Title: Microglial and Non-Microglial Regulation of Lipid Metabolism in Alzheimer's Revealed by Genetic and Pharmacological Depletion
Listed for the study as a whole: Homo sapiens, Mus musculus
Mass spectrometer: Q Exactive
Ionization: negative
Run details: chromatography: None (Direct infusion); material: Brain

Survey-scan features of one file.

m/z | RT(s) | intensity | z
500.959 | 2 | 4.0e5 | -
850.605 | 2 | 8.2e4 | -
654.944 | 2 | 6.9e4 | -
779.477 | 3 | 5.4e4 | -
872.589 | 4 | 6.3e4 | -
718.525 | 4 | 4.8e4 | -
815.553 | 6 | 8.9e4 | -
798.555 | 7 | 2.6e5 | -
763.548 | 7 | 1.6e5 | -
780.469 | 7 | 1.0e5 | -
848.590 | 7 | 7.6e4 | -
808.558 | 7 | 6.8e4 | -
661.532 | 7 | 5.6e4 | -
857.535 | 7 | 5.5e4 | -
702.541 | 7 | 5.3e4 | -
660.538 | 7 | 7.8e4 | -
840.562 | 8 | 6.2e4 | -
760.483 | 8 | 5.3e4 | -
811.521 | 11 | 2.4e5 | -
793.595 | 11 | 1.7e5 | -
740.496 | 11 | 7.7e4 | -
856.534 | 11 | 7.2e4 | -
747.432 | 11 | 6.1e4 | -
655.504 | 11 | 5.0e4 | -
766.392 | 11 | 2.5e5 | -
798.554 | 11 | 1.8e5 | -
902.517 | 11 | 8.3e4 | -
806.499 | 11 | 5.0e4 | -
898.484 | 12 | 5.6e4 | -
814.548 | 13 | 1.4e5 | -
627.376 | 13 | 1.1e5 | -
802.493 | 13 | 4.8e4 | -
833.502 | 14 | 5.0e4 | -
629.544 | 15 | 9.5e4 | -
768.512 | 15 | 9.0e4 | -
876.482 | 15 | 5.1e4 | -
766.567 | 15 | 8.7e5 | -
810.518 | 15 | 4.9e5 | -
798.555 | 15 | 2.5e5 | -
830.518 | 15 | 1.9e5 | -
779.559 | 15 | 1.8e5 | -
809.503 | 15 | 1.4e5 | -
829.487 | 15 | 9.3e4 | -
790.592 | 15 | 8.4e4 | -
793.555 | 15 | 8.3e4 | -
769.392 | 15 | 7.6e4 | -
871.558 | 15 | 7.1e4 | -
683.467 | 15 | 7.1e4 | -
878.517 | 15 | 6.6e4 | -
845.542 | 15 | 5.5e4 | -
848.562 | 15 | 5.2e4 | -
685.587 | 15 | 5.2e4 | -
873.593 | 15 | 4.9e4 | -
809.562 | 15 | 4.8e4 | -
842.542 | 16 | 3.1e5 | 1
752.556 | 16 | 6.2e4 | -
769.566 | 17 | 6.9e4 | -
656.572 | 17 | 5.1e4 | -
910.459 | 17 | 8.6e4 | -
874.485 | 17 | 7.3e4 | -
781.512 | 17 | 5.4e4 | -
782.525 | 18 | 7.9e4 | 1
921.611 | 18 | 7.2e4 | -
916.506 | 18 | 4.9e4 | -
807.675 | 18 | 4.8e4 | -
774.480 | 18 | 1.5e5 | -
854.516 | 18 | 9.1e4 | -
823.559 | 18 | 7.4e4 | -
818.579 | 18 | 4.8e4 | -
802.511 | 19 | 1.0e6 | -
576.445 | 19 | 8.0e5 | -
768.563 | 19 | 2.8e5 | -
748.523 | 19 | 2.7e5 | -
578.441 | 19 | 2.6e5 | -
808.499 | 19 | 2.3e5 | -
784.501 | 19 | 2.2e5 | -
842.524 | 19 | 2.0e5 | -
768.389 | 19 | 1.6e5 | -
800.496 | 19 | 1.6e5 | -
837.637 | 19 | 1.5e5 | -
630.492 | 19 | 9.2e4 | -
795.530 | 19 | 8.1e4 | -
836.469 | 19 | 7.8e4 | -
825.520 | 19 | 7.7e4 | -
659.516 | 19 | 6.4e4 | -
851.608 | 19 | 6.3e4 | -
824.527 | 19 | 6.0e4 | -
631.485 | 19 | 5.9e4 | -
832.540 | 19 | 5.6e4 | -
776.477 | 19 | 5.6e4 | -
626.525 | 19 | 5.4e4 | -
632.507 | 19 | 5.4e4 | -
879.497 | 19 | 5.1e4 | -
889.667 | 19 | 5.0e4 | -
776.494 | 19 | 4.8e4 | -
831.522 | 19 | 8.4e4 | -
844.539 | 19 | 6.8e4 | -
819.546 | 19 | 5.8e4 | -
629.488 | 21 | 2.0e5 | -
833.642 | 21 | 8.8e4 | -
603.473 | 21 | 8.0e4 | -
820.849 | 21 | 5.0e4 | -
628.540 | 21 | 2.3e5 | -
679.503 | 21 | 1.4e5 | -
785.504 | 21 | 1.1e5 | -
712.436 | 21 | 1.0e5 | -
793.555 | 21 | 8.7e4 | -
850.519 | 21 | 7.2e4 | -
912.456 | 21 | 6.4e4 | -
864.564 | 21 | 6.3e4 | -
886.441 | 21 | 6.1e4 | -
715.565 | 21 | 5.1e4 | -
904.594 | 21 | 4.9e4 | -
776.546 | 22 | 1.3e5 | -
818.542 | 22 | 1.1e5 | -
839.635 | 22 | 6.5e4 | -
855.519 | 22 | 5.3e4 | 1
657.519 | 23 | 1.8e5 | -
758.485 | 23 | 1.8e5 | -
799.559 | 23 | 1.7e5 | -
823.523 | 23 | 1.2e5 | -
778.474 | 23 | 1.2e5 | -
682.474 | 23 | 1.1e5 | -
821.625 | 23 | 9.9e4 | -
793.530 | 23 | 9.4e4 | -
820.621 | 23 | 8.4e4 | -
881.536 | 23 | 7.5e4 | -
532.295 | 23 | 6.5e4 | -
633.501 | 23 | 5.0e4 | -
843.527 | 25 | 1.1e5 | -
798.555 | 25 | 2.0e5 | -
751.425 | 25 | 4.8e4 | -
768.513 | 28 | 7.8e4 | -
858.550 | 28 | 4.9e4 | -
601.495 | 30 | 9.9e4 | -
785.486 | 32 | 5.6e4 | -
702.541 | 32 | 5.0e4 | -
798.554 | 33 | 2.0e5 | -
886.840 | 33 | 1.1e5 | -
658.523 | 33 | 9.7e4 | -
792.564 | 33 | 7.3e4 | -
904.513 | 33 | 5.8e4 | -
793.556 | 34 | 6.9e4 | -
778.556 | 35 | 3.2e5 | -
589.494 | 35 | 2.1e5 | 1
659.535 | 35 | 1.7e5 | -
776.546 | 35 | 1.1e5 | -
718.533 | 35 | 5.7e4 | -
754.938 | 35 | 5.7e4 | -
992.919 | 35 | 5.6e4 | -
832.517 | 35 | 5.3e4 | -
876.525 | 35 | 5.3e4 | -
531.302 | 35 | 5.0e4 | -
656.572 | 35 | 5.0e4 | -
772.579 | 35 | 5.0e4 | -
577.438 | 35 | 6.2e5 | -
797.561 | 35 | 4.5e5 | -
680.507 | 35 | 7.5e4 | -
630.537 | 35 | 7.2e4 | -
820.602 | 35 | 5.9e4 | 1
506.322 | 35 | 4.9e4 | -
795.530 | 36 | 5.6e4 | -
798.555 | 36 | 1.9e5 | -
631.504 | 36 | 1.1e5 | -
818.578 | 37 | 4.9e4 | -
808.558 | 48 | 4.9e4 | -
532.295 | 48 | 6.1e4 | -
556.314 | 48 | 6.0e4 | -
834.602 | 48 | 5.1e4 | -
830.624 | 48 | 4.9e4 | -
792.564 | 49 | 5.3e4 | -
838.633 | 49 | 5.3e4 | -
744.551 | 50 | 2.6e5 | -
798.555 | 50 | 1.9e5 | -
787.527 | 50 | 1.7e5 | -
544.314 | 50 | 1.4e5 | 1
631.504 | 50 | 1.1e5 | -
785.504 | 50 | 1.1e5 | -
817.575 | 50 | 1.0e5 | -
658.523 | 50 | 8.3e4 | -
986.912 | 50 | 7.7e4 | -
823.559 | 50 | 6.7e4 | -
753.499 | 50 | 6.2e4 | -
852.838 | 50 | 5.6e4 | -
876.665 | 50 | 5.1e4 | -
604.513 | 50 | 4.8e4 | -
864.565 | 50 | 5.2e4 | -
960.930 | 52 | 7.0e4 | -
525.278 | 52 | 6.7e4 | -
500.275 | 52 | 6.4e4 | -
743.539 | 52 | 1.3e5 | -
500.959 | 52 | 1.1e5 | -
920.842 | 52 | 1.0e5 | -
850.605 | 52 | 7.9e4 | -
754.937 | 52 | 6.5e4 | -
926.928 | 52 | 6.0e4 | -
820.849 | 52 | 5.3e4 | -
820.602 | 52 | 5.2e4 | 3
817.612 | 52 | 5.2e4 | -
793.556 | 53 | 5.7e4 | -
718.529 | 53 | 5.0e4 | -
768.512 | 55 | 7.0e4 | -
806.565 | 55 | 6.6e4 | -
805.471 | 55 | 5.0e4 | 1
786.522 | 59 | 4.5e5 | -
530.298 | 59 | 1.4e5 | -
756.588 | 59 | 1.4e5 | -
870.553 | 59 | 1.2e5 | -
500.275 | 59 | 9.7e4 | -
737.393 | 59 | 9.6e4 | -
892.641 | 59 | 8.2e4 | -
746.428 | 59 | 8.1e4 | -
892.613 | 59 | 7.4e4 | -
874.485 | 59 | 6.8e4 | 1
752.555 | 59 | 6.6e4 | -
801.481 | 59 | 5.1e4 | -
770.566 | 59 | 4.8e4 | -
800.477 | 62 | 7.0e4 | -
848.590 | 62 | 6.2e4 | 1
831.546 | 62 | 5.7e4 | -
878.517 | 62 | 4.8e4 | -
798.555 | 63 | 1.9e5 | -
832.515 | 64 | 5.4e4 | -
627.376 | 64 | 9.5e4 | -
893.580 | 64 | 5.7e4 | -
798.553 | 68 | 1.4e5 | -
976.925 | 68 | 6.0e4 | -
554.950 | 68 | 5.4e4 | -
861.592 | 68 | 5.4e4 | -
856.495 | 68 | 5.3e4 | -
842.929 | 68 | 5.0e4 | -
737.532 | 71 | 7.3e4 | -
784.482 | 71 | 7.0e4 | -
793.555 | 71 | 5.8e4 | -
818.542 | 73 | 8.2e4 | -
692.939 | 77 | 5.0e4 | -
743.539 | 78 | 1.0e5 | -
754.937 | 78 | 6.1e4 | -
642.942 | 78 | 5.1e4 | -
742.936 | 78 | 4.9e4 | -
798.554 | 79 | 2.2e5 | -
787.526 | 79 | 1.5e5 | -
821.541 | 79 | 1.3e5 | 1
860.589 | 79 | 1.0e5 | -
838.624 | 79 | 1.0e5 | -
848.590 | 79 | 9.2e4 | -
712.436 | 79 | 8.7e4 | -
753.499 | 79 | 8.4e4 | 1
866.651 | 79 | 8.4e4 | -
887.607 | 79 | 8.2e4 | -
654.944 | 79 | 8.2e4 | -
822.557 | 79 | 8.1e4 | -
780.469 | 79 | 8.1e4 | -
759.488 | 79 | 7.8e4 | -
832.499 | 79 | 7.6e4 | -
500.275 | 79 | 7.4e4 | -
840.562 | 79 | 7.3e4 | -
752.556 | 79 | 7.2e4 | -
738.386 | 79 | 7.2e4 | -
603.473 | 79 | 6.5e4 | 1
528.306 | 79 | 6.3e4 | -
630.492 | 79 | 6.3e4 | -
769.498 | 79 | 6.0e4 | -
631.484 | 79 | 5.4e4 | -
556.314 | 79 | 5.3e4 | -
908.636 | 79 | 5.2e4 | -
895.483 | 79 | 5.2e4 | -
558.329 | 79 | 5.1e4 | -
726.453 | 79 | 4.9e4 | -
850.566 | 79 | 4.8e4 | -
795.530 | 80 | 4.8e4 | -
744.411 | 81 | 6.3e4 | -
500.959 | 83 | 1.1e5 | -
960.930 | 83 | 7.3e4 | -
976.924 | 83 | 6.3e4 | -
720.936 | 83 | 5.6e4 | -
786.847 | 83 | 5.6e4 | -
815.552 | 84 | 5.9e4 | -
798.554 | 84 | 2.3e5 | -
876.932 | 84 | 5.9e4 | -
884.444 | 84 | 5.0e4 | -
678.431 | 90 | 3.6e6 | 1
708.434 | 90 | 3.3e6 | -
686.472 | 90 | 2.5e6 | 1
575.441 | 90 | 2.0e6 | -
722.449 | 90 | 1.5e6 | -
770.523 | 90 | 1.4e6 | 1
826.511 | 90 | 1.1e6 | -
710.429 | 90 | 9.3e5 | 1
823.577 | 90 | 9.1e5 | -
802.511 | 90 | 8.8e5 | 1
796.557 | 90 | 8.6e5 | -
816.527 | 90 | 8.4e5 | 1
766.567 | 90 | 8.1e5 | 1
750.540 | 90 | 6.5e5 | -
789.544 | 90 | 6.4e5 | -
775.543 | 90 | 6.4e5 | 1
890.635 | 90 | 6.0e5 | -
824.570 | 90 | 5.3e5 | 1
810.518 | 90 | 4.7e5 | -
786.522 | 90 | 4.1e5 | -
700.525 | 90 | 3.8e5 | 1
763.507 | 90 | 3.7e5 | 1
878.598 | 90 | 3.6e5 | -
868.558 | 90 | 3.6e5 | 1
849.637 | 90 | 3.4e5 | -
828.509 | 90 | 3.3e5 | 1
906.629 | 90 | 3.2e5 | 1
892.482 | 90 | 3.0e5 | 1
748.523 | 90 | 2.8e5 | -
744.551 | 90 | 2.6e5 | -
716.519 | 90 | 2.5e5 | -
824.494 | 90 | 2.5e5 | -
736.501 | 90 | 2.3e5 | 1
600.492 | 90 | 2.2e5 | -
837.532 | 90 | 2.1e5 | -
836.633 | 90 | 2.1e5 | -
780.527 | 90 | 2.0e5 | -
816.571 | 90 | 1.8e5 | -
807.546 | 90 | 1.8e5 | -
729.559 | 90 | 1.8e5 | 1
544.314 | 90 | 1.7e5 | -
779.559 | 90 | 1.7e5 | -
659.535 | 90 | 1.6e5 | 1
855.501 | 90 | 1.6e5 | -
754.571 | 90 | 1.5e5 | -
863.609 | 90 | 1.5e5 | 1
830.518 | 90 | 1.5e5 | -
792.526 | 90 | 1.5e5 | -
793.595 | 90 | 1.5e5 | 1
905.617 | 90 | 1.5e5 | -
779.575 | 90 | 1.4e5 | 1
763.548 | 90 | 1.4e5 | -
882.526 | 90 | 1.4e5 | -
800.495 | 90 | 1.3e5 | -
849.496 | 90 | 1.3e5 | -
577.448 | 90 | 1.2e5 | -
683.590 | 90 | 1.1e5 | -
724.518 | 90 | 1.0e5 | -
866.652 | 90 | 9.9e4 | -
858.618 | 90 | 9.9e4 | -
849.655 | 90 | 9.2e4 | -
876.619 | 90 | 8.7e4 | -
820.621 | 90 | 8.6e4 | -
588.500 | 90 | 8.2e4 | -
746.428 | 90 | 8.1e4 | 1
800.477 | 90 | 8.1e4 | -
894.573 | 90 | 8.0e4 | -
867.546 | 90 | 7.9e4 | -
740.496 | 90 | 7.9e4 | -
960.930 | 90 | 7.8e4 | -
846.498 | 90 | 7.3e4 | -
525.278 | 90 | 7.2e4 | -
559.950 | 90 | 6.9e4 | -
692.939 | 90 | 6.9e4 | -
780.408 | 90 | 6.9e4 | -
881.514 | 90 | 6.8e4 | -
874.485 | 90 | 6.3e4 | -
842.929 | 90 | 6.2e4 | -
876.665 | 90 | 5.9e4 | -
579.445 | 90 | 5.9e4 | -
878.493 | 90 | 5.9e4 | 1
769.498 | 90 | 5.7e4 | -
754.493 | 90 | 5.7e4 | -
921.612 | 90 | 5.7e4 | -
876.931 | 90 | 5.4e4 | -
850.566 | 90 | 5.4e4 | -
888.663 | 90 | 5.3e4 | -
656.572 | 90 | 5.3e4 | -
876.582 | 90 | 5.3e4 | -
792.933 | 90 | 5.2e4 | -
916.506 | 90 | 5.1e4 | -
946.577 | 90 | 5.0e4 | -
577.438 | 91 | 6.1e5 | -
838.555 | 91 | 3.7e5 | 1
599.497 | 91 | 3.3e5 | -
798.480 | 91 | 3.2e5 | -
782.485 | 91 | 2.9e5 | 1
798.556 | 91 | 2.7e5 | -
766.512 | 91 | 2.7e5 | 1
842.542 | 91 | 2.5e5 | 1
788.518 | 91 | 2.5e5 | -
862.632 | 91 | 2.4e5 | -
858.517 | 91 | 2.2e5 | 1
752.496 | 91 | 1.8e5 | -
762.517 | 91 | 1.7e5 | -
827.490 | 91 | 1.6e5 | -
758.485 | 91 | 1.6e5 | 1
530.298 | 91 | 1.4e5 | 1
830.543 | 91 | 1.4e5 | 1
679.503 | 91 | 1.3e5 | 1
854.930 | 91 | 1.3e5 | -
816.607 | 91 | 1.3e5 | 1
631.504 | 91 | 1.3e5 | -
821.541 | 91 | 1.2e5 | -
822.558 | 91 | 1.1e5 | -
785.504 | 91 | 9.9e4 | -
842.622 | 91 | 9.7e4 | -
627.376 | 91 | 9.5e4 | -
909.545 | 91 | 9.2e4 | -
